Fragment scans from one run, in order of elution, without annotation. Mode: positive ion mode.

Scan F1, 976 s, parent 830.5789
184.0881 -> I=100
570.6260 -> I=47
786.6247 -> I=30
206.0023 -> I=16
587.6107 -> I=15
589.2759 -> I=14
743.2791 -> I=13
548.2068 -> I=13
221.9561 -> I=11
185.9962 -> I=11
812.8449 -> I=10
577.5334 -> I=10
419.3592 -> I=10
625.7592 -> I=9
630.2996 -> I=9
282.0194 -> I=9
666.7793 -> I=8
778.6962 -> I=8
745.6087 -> I=7
652.3463 -> I=7
397.7701 -> I=7
588.2880 -> I=5
571.7596 -> I=5
390.2955 -> I=4
678.5334 -> I=4
813.6048 -> I=4
338.3833 -> I=4
302.1539 -> I=3
261.2690 -> I=3
811.9439 -> I=3
708.0447 -> I=2
645.7668 -> I=2
283.2328 -> I=2

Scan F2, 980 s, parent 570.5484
272.2533 -> I=100
225.1477 -> I=51
254.2451 -> I=23
496.4731 -> I=16
328.3367 -> I=15
135.0889 -> I=10
271.2948 -> I=8
149.0618 -> I=7
123.0354 -> I=5
121.0292 -> I=4
207.1414 -> I=4
137.1491 -> I=4
163.1119 -> I=4
151.1641 -> I=4
153.0923 -> I=3
158.1663 -> I=3
514.4792 -> I=2
125.0722 -> I=2
177.1121 -> I=2
310.3238 -> I=2

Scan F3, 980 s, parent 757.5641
572.5558 -> I=100
184.0742 -> I=38
571.5519 -> I=18
570.5478 -> I=13
272.2998 -> I=9
95.0859 -> I=8
629.2170 -> I=8
343.1484 -> I=6
726.5668 -> I=6
313.3442 -> I=6
529.6401 -> I=5
185.0786 -> I=5
360.3373 -> I=5
183.9062 -> I=5
168.1329 -> I=5
101.9840 -> I=5
170.9694 -> I=5
91.0664 -> I=5

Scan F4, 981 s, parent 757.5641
572.5365 -> I=100
571.5417 -> I=19
570.5577 -> I=18

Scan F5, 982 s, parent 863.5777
678.6257 -> I=100
237.9908 -> I=38
581.3594 -> I=21
712.4206 -> I=16
667.6500 -> I=15
559.3382 -> I=15
813.7891 -> I=14
270.2991 -> I=12
802.9102 -> I=12
677.5179 -> I=11
184.1398 -> I=11
293.9907 -> I=10
385.3427 -> I=9
731.5535 -> I=9
666.8311 -> I=8
805.6011 -> I=8
524.4164 -> I=6
545.5261 -> I=6
762.6790 -> I=6
580.3585 -> I=5
804.5201 -> I=5
787.8066 -> I=5
459.3276 -> I=5
570.6124 -> I=5
552.5562 -> I=5
292.1283 -> I=5
654.6552 -> I=4
579.5852 -> I=4
765.2485 -> I=4
739.8856 -> I=3
832.1057 -> I=3
225.1133 -> I=3
830.9919 -> I=2
609.2020 -> I=2

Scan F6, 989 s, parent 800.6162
571.5698 -> I=100
570.4794 -> I=65
741.6065 -> I=64
231.0016 -> I=35
184.0439 -> I=24
496.4047 -> I=21
783.0974 -> I=16
781.8996 -> I=8
617.4701 -> I=8
740.5649 -> I=6
363.2944 -> I=5
627.5667 -> I=5
478.5135 -> I=4
712.6341 -> I=4
615.7695 -> I=3
796.6477 -> I=3
657.7884 -> I=3
339.3811 -> I=3
764.7108 -> I=3
440.3551 -> I=3
511.3134 -> I=2
545.5768 -> I=2

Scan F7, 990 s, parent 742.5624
184.1165 -> I=100
570.6616 -> I=31
725.1006 -> I=11
601.4512 -> I=11
571.6183 -> I=11
684.7389 -> I=10
637.2054 -> I=9
725.8406 -> I=6
229.0560 -> I=6
502.3207 -> I=5
295.2544 -> I=3
708.7105 -> I=3
185.1103 -> I=2
520.3898 -> I=2

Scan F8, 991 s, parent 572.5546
272.2460 -> I=100
273.2631 -> I=99
225.1279 -> I=56
226.1285 -> I=45
255.2447 -> I=27
274.2665 -> I=23
254.2689 -> I=19
497.5168 -> I=18
329.3089 -> I=16
135.0581 -> I=14
328.2469 -> I=9
123.0511 -> I=9
498.5098 -> I=9
136.0245 -> I=9
137.0641 -> I=8
149.0644 -> I=7
227.1603 -> I=7
121.0367 -> I=7
208.1731 -> I=6
163.0813 -> I=6
207.1798 -> I=5
150.0885 -> I=5
151.0945 -> I=5
153.0411 -> I=5
330.3466 -> I=4
164.1295 -> I=4
122.1329 -> I=4
138.0392 -> I=4
173.1650 -> I=3
125.1165 -> I=3
515.5309 -> I=3
154.0620 -> I=3
159.1406 -> I=3
172.1584 -> I=3
496.5588 -> I=3
152.1299 -> I=3

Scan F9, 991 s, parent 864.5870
607.5128 -> I=100
258.0140 -> I=78
763.4841 -> I=28
324.3339 -> I=18
679.5972 -> I=7
806.7139 -> I=7
570.3350 -> I=7
678.4980 -> I=5
385.3673 -> I=5
240.2015 -> I=4
699.8412 -> I=4
571.6243 -> I=4
447.6796 -> I=4
852.6308 -> I=4
806.0131 -> I=4
566.5109 -> I=4
281.3181 -> I=4
412.7763 -> I=3
279.3023 -> I=3
341.0982 -> I=3
846.5144 -> I=3
788.7174 -> I=3
856.2734 -> I=3
393.1717 -> I=3
718.9340 -> I=2
764.6126 -> I=2
847.5422 -> I=2
425.3380 -> I=2

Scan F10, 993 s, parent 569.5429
271.1920 -> I=100
272.3206 -> I=81
225.2035 -> I=79
311.2389 -> I=21
149.0864 -> I=21
124.9788 -> I=20
207.2313 -> I=19
254.2912 -> I=16
328.2670 -> I=16
495.6979 -> I=12
137.0951 -> I=12
270.3165 -> I=11
135.0958 -> I=11
361.3464 -> I=9
121.0919 -> I=9
144.1901 -> I=9
185.1781 -> I=8
239.0719 -> I=8
513.5862 -> I=8
223.0646 -> I=7
514.4783 -> I=6
151.1788 -> I=6
292.1808 -> I=6
143.0926 -> I=6
128.0940 -> I=5
550.4176 -> I=3
327.3188 -> I=2
150.0819 -> I=2
224.1054 -> I=2

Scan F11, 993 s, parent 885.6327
315.9294 -> I=100
570.6376 -> I=74
625.5873 -> I=46
341.3014 -> I=21
726.6046 -> I=15
868.6456 -> I=12
867.7089 -> I=10
571.4592 -> I=8
870.0295 -> I=7
583.2382 -> I=6
267.1406 -> I=5
678.8451 -> I=5
779.3838 -> I=5
628.4189 -> I=5
643.6352 -> I=5
760.3506 -> I=4
854.4924 -> I=4
850.7806 -> I=4
866.4978 -> I=3
870.7690 -> I=2
302.1498 -> I=2
285.2610 -> I=2

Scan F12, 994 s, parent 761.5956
576.3904 -> I=100
744.5227 -> I=16
620.5016 -> I=15
570.6300 -> I=12
183.9899 -> I=10
572.7654 -> I=6
743.7493 -> I=5
571.7321 -> I=5
619.4645 -> I=5
667.6410 -> I=4
442.3777 -> I=4
726.2860 -> I=3
342.3386 -> I=3
702.4905 -> I=3
706.4453 -> I=3
577.0256 -> I=2
408.2648 -> I=2

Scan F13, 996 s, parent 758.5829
573.6078 -> I=100
571.5045 -> I=48
617.3702 -> I=30
699.5402 -> I=26
572.7180 -> I=25
184.0177 -> I=19
715.4468 -> I=8
740.6894 -> I=8
700.7285 -> I=5
592.1113 -> I=5
667.8494 -> I=5
741.4371 -> I=4
660.6922 -> I=3
574.2691 -> I=3
750.0165 -> I=3
281.1533 -> I=3
685.2758 -> I=2
617.9985 -> I=2
595.7584 -> I=2

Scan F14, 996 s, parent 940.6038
316.0578 -> I=100
625.5855 -> I=96
283.2641 -> I=29
626.5840 -> I=13
371.1990 -> I=9
698.2645 -> I=9
923.0273 -> I=8
255.2387 -> I=8
227.2681 -> I=7
502.3372 -> I=6
917.3506 -> I=5
842.3613 -> I=4
313.2401 -> I=4
702.6136 -> I=4
732.5428 -> I=3
741.6896 -> I=3

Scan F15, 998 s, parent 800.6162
741.5620 -> I=100
571.6455 -> I=72
570.4656 -> I=55
231.0977 -> I=35
646.5039 -> I=25
627.6910 -> I=24
712.5413 -> I=18
713.6236 -> I=16
759.4391 -> I=15
660.3732 -> I=14
775.9846 -> I=13
184.1135 -> I=12
617.4068 -> I=12
615.6008 -> I=11
614.5788 -> I=11
782.5371 -> I=9
511.0470 -> I=8
572.8391 -> I=8
709.6030 -> I=7
754.3303 -> I=6
506.3816 -> I=6
545.4183 -> I=6
628.5114 -> I=6
659.6360 -> I=5
559.7210 -> I=5
420.3267 -> I=5
546.2932 -> I=5
706.6726 -> I=5
512.3710 -> I=4
755.6027 -> I=4
626.5104 -> I=4
496.4219 -> I=4
783.5869 -> I=4
526.5959 -> I=4
632.5620 -> I=3
613.5949 -> I=3

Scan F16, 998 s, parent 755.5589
184.0739 -> I=100
570.5482 -> I=34
185.0778 -> I=12
225.2233 -> I=3
272.3000 -> I=3
359.3313 -> I=3
109.1023 -> I=2
346.3351 -> I=2

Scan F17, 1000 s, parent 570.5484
272.2763 -> I=100
225.1350 -> I=52
273.2443 -> I=43
254.2448 -> I=22
226.1676 -> I=16
328.3324 -> I=13
497.5445 -> I=10
135.0710 -> I=10
255.2740 -> I=9
496.5468 -> I=8
149.1471 -> I=7
123.0313 -> I=7
121.0907 -> I=6
329.2949 -> I=5
151.0552 -> I=4
137.1568 -> I=4
172.1457 -> I=4
158.1466 -> I=4
150.0615 -> I=3
207.2375 -> I=3
162.9539 -> I=3
125.1221 -> I=3
153.1857 -> I=3
136.0552 -> I=3
177.1315 -> I=2
122.1303 -> I=2

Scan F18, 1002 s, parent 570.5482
272.2669 -> I=100
225.1633 -> I=50
254.2595 -> I=20
328.3242 -> I=16
135.0590 -> I=12
271.3318 -> I=7
148.9576 -> I=7
207.2342 -> I=6
163.1086 -> I=5
151.1043 -> I=4
123.0739 -> I=4
137.1317 -> I=4
514.5789 -> I=4
371.2522 -> I=3
121.0779 -> I=3
153.0014 -> I=3
125.0747 -> I=2

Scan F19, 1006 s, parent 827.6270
768.5358 -> I=100
767.4521 -> I=81
570.5467 -> I=69
258.0072 -> I=38
571.5563 -> I=22
726.5968 -> I=15
643.4888 -> I=14
644.4413 -> I=12
733.5665 -> I=8
184.0450 -> I=5
769.5015 -> I=5
809.6347 -> I=3
592.6953 -> I=3
691.4471 -> I=2
800.0370 -> I=2

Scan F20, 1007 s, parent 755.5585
184.0740 -> I=100
570.5483 -> I=18
185.0776 -> I=14
125.0001 -> I=2

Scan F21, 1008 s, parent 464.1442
222.2224 -> I=100
361.0272 -> I=22
240.2323 -> I=20
210.2225 -> I=13
343.0179 -> I=10
184.0675 -> I=6
360.0316 -> I=4
427.4646 -> I=3
370.3115 -> I=3
236.2398 -> I=3
162.9253 -> I=3
104.0488 -> I=2
431.0921 -> I=2
460.1137 -> I=2
359.0292 -> I=2
347.0427 -> I=2
249.2526 -> I=2

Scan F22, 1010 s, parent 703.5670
183.9925 -> I=100
185.0050 -> I=34
685.5337 -> I=18
185.9993 -> I=13

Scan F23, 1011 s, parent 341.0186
325.0185 -> I=100
285.2495 -> I=46
267.2495 -> I=29
281.2031 -> I=28
323.3162 -> I=24
326.0208 -> I=19
322.2269 -> I=14
95.1336 -> I=13
97.1155 -> I=10
123.0738 -> I=10
295.3471 -> I=9
265.3037 -> I=7
125.1197 -> I=6
242.2324 -> I=5
249.2060 -> I=5
299.2216 -> I=5
137.1450 -> I=5
280.2896 -> I=4
210.2559 -> I=4
81.1052 -> I=4
327.1329 -> I=4
209.1313 -> I=4
305.3624 -> I=4
261.3119 -> I=4
312.1978 -> I=3
245.2099 -> I=3
284.3079 -> I=3
286.1029 -> I=3
177.1794 -> I=2
187.1955 -> I=2
115.0949 -> I=2
306.3506 -> I=2

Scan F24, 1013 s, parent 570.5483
272.2708 -> I=100
225.1416 -> I=55
254.3188 -> I=27
496.4904 -> I=13
328.2992 -> I=11
135.0526 -> I=9
121.0979 -> I=8
149.0538 -> I=7
137.0881 -> I=6
207.1935 -> I=6
371.1562 -> I=6
151.0868 -> I=5
122.9967 -> I=4
158.1253 -> I=4
553.3664 -> I=4
125.0525 -> I=4
163.0751 -> I=3
514.5888 -> I=3
283.2301 -> I=3
153.1469 -> I=3

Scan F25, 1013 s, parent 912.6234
776.4708 -> I=100
854.7213 -> I=31
897.8613 -> I=17
727.6923 -> I=17
714.7512 -> I=17
386.7525 -> I=15
545.5223 -> I=15
626.6119 -> I=15
818.8562 -> I=14
561.4388 -> I=13
827.5497 -> I=12
819.8677 -> I=12
767.6506 -> I=11
758.6960 -> I=10
635.2692 -> I=9
894.6360 -> I=9
807.7592 -> I=9
892.6496 -> I=7
606.7670 -> I=7
298.6829 -> I=6
343.0305 -> I=6
876.6052 -> I=6
282.9934 -> I=6
628.4494 -> I=6
539.2749 -> I=6
852.4033 -> I=5
625.9968 -> I=5
319.0232 -> I=5
339.3369 -> I=4
769.4714 -> I=4
577.6082 -> I=4
706.1040 -> I=4
564.3355 -> I=3
270.1446 -> I=3
526.5839 -> I=3
280.9702 -> I=3

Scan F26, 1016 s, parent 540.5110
523.4780 -> I=100
327.2561 -> I=92
482.5103 -> I=29
522.2360 -> I=16
309.2163 -> I=7
479.9759 -> I=7
422.4361 -> I=6
381.3589 -> I=6
484.4901 -> I=6
416.3551 -> I=6
328.0658 -> I=5
430.4666 -> I=5
256.1826 -> I=5
177.1751 -> I=5
469.3471 -> I=5
238.2774 -> I=4
511.6153 -> I=4
452.4920 -> I=4
299.3575 -> I=4
505.3127 -> I=4
371.2709 -> I=3
133.0944 -> I=3
271.3237 -> I=3
512.7504 -> I=3
442.3595 -> I=3
295.2405 -> I=3
384.2029 -> I=3
179.1574 -> I=3
451.3071 -> I=2
463.7769 -> I=2
285.1877 -> I=2

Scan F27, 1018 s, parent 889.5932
628.4478 -> I=100
704.5546 -> I=71
629.7144 -> I=46
690.3029 -> I=33
875.8378 -> I=29
526.5543 -> I=22
753.7769 -> I=21
869.3847 -> I=19
550.3508 -> I=16
340.1178 -> I=15
502.4784 -> I=13
493.1814 -> I=13
857.6965 -> I=12
831.9665 -> I=11
600.2339 -> I=10
871.4528 -> I=10
601.6569 -> I=10
827.6973 -> I=10
581.1956 -> I=10
610.6733 -> I=9
821.0790 -> I=9
591.2688 -> I=9
669.5323 -> I=8
307.2675 -> I=8
805.5564 -> I=8
607.2754 -> I=8
620.9142 -> I=8
727.7074 -> I=8
605.1375 -> I=7
841.6183 -> I=6
722.6938 -> I=6
599.2856 -> I=6
282.9794 -> I=5
609.5261 -> I=5
880.7407 -> I=4
222.1029 -> I=3

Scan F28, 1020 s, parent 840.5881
583.4883 -> I=100
258.0215 -> I=65
450.3779 -> I=31
324.2733 -> I=22
584.6633 -> I=18
476.4028 -> I=18
808.6921 -> I=14
782.4591 -> I=8
600.4430 -> I=7
739.6272 -> I=7
491.4164 -> I=6
821.9399 -> I=6
439.4323 -> I=6
612.4903 -> I=5
746.8505 -> I=5
744.4298 -> I=5
641.4650 -> I=4
671.8553 -> I=4
794.5091 -> I=4
542.5339 -> I=4
543.4720 -> I=4
464.4297 -> I=4
283.0923 -> I=3
586.5090 -> I=3
567.3389 -> I=3
361.4092 -> I=3
625.6719 -> I=2
825.8125 -> I=2
574.3060 -> I=2

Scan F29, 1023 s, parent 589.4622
531.4191 -> I=100
265.1945 -> I=38
339.2930 -> I=30
251.2567 -> I=29
233.2268 -> I=17
321.2497 -> I=17
325.2656 -> I=17
247.2765 -> I=15
533.4420 -> I=13
515.6055 -> I=10
253.2357 -> I=10
319.2054 -> I=9
572.3394 -> I=9
313.2911 -> I=8
353.2475 -> I=8
135.1320 -> I=8
133.1292 -> I=8
341.3396 -> I=7
571.5609 -> I=6
277.2051 -> I=6
335.4125 -> I=5
333.2674 -> I=4
543.7839 -> I=4
382.3174 -> I=4
245.1793 -> I=3
337.3630 -> I=3
259.2645 -> I=3
342.2977 -> I=3
476.3882 -> I=3
201.0107 -> I=3
136.9990 -> I=3
310.9517 -> I=3
171.1590 -> I=2
143.1077 -> I=2
161.1988 -> I=2
375.4205 -> I=2

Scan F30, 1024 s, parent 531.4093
345.2064 -> I=100
273.1529 -> I=38
291.1283 -> I=31
513.3984 -> I=31
111.1310 -> I=7
167.1302 -> I=4
185.1700 -> I=3
512.4212 -> I=3
125.1317 -> I=2

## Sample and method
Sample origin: Homo sapiens
MS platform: LTQ Orbitrap Velos
This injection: treatment: SARS-CoV-2 infection (USA-WA1/2020); strain: HEK293T-ACE2; material: cells
Project: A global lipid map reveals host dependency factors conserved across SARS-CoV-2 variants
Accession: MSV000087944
